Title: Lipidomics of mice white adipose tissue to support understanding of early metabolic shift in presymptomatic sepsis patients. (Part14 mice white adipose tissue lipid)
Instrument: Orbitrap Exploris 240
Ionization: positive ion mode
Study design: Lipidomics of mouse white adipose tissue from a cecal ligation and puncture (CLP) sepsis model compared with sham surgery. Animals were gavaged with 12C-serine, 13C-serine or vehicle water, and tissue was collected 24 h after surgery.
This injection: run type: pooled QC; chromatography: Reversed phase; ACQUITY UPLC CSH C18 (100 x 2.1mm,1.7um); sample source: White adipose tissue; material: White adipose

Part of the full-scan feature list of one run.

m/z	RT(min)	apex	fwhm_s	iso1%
684.204	13.14	1.1e6	16	-
722.528	13.14	9.2e5	6	-
1133.275	13.14	8.5e5	3	-
666.604	13.14	8.3e5	3	-
1284.215	13.14	6.8e5	3	-
1227.320	13.14	6.4e5	4	-
683.484	13.14	5.8e5	3	-
313.274	13.15	7.3e6	4	26
834.257	13.15	5.6e6	3	77
593.514	13.15	4.8e6	3	49
651.146	13.15	4.6e6	3	-
1059.257	13.15	4.5e6	5	-
663.454	13.15	2.5e6	5	45
953.266	13.15	2.4e6	3	60
680.481	13.15	2.0e6	5	43
952.263	13.15	1.9e6	3	-
966.317	13.15	1.9e6	8	-
871.312	13.15	1.5e6	2	73
634.541	13.15	9.5e5	3	-
1279.389	13.15	8.5e5	3	-
389.397	13.15	6.9e5	6	-
745.455	13.15	5.9e5	3	-
570.458	13.15	5.6e5	3	-
337.274	13.16	5.9e6	3	-
1254.281	13.16	4.0e6	4	-
652.146	13.16	3.9e6	3	50
664.551	13.16	2.4e6	3	-
1113.333	13.19	6.8e6	5	-
429.089	13.20	5.9e6	4	-
1057.285	13.20	4.7e6	5	-
268.332	13.20	4.0e6	5	-
225.043	13.20	3.4e6	5	-
268.322	13.20	2.9e6	5	-
357.067	13.20	2.7e6	5	-
1086.323	13.20	2.4e6	7	-
1098.320	13.20	2.4e6	4	-
227.022	13.20	2.0e6	5	-
1073.504	13.21	7.7e6	5	-
371.101	13.21	6.8e6	5	34
356.070	13.21	6.2e6	3	-
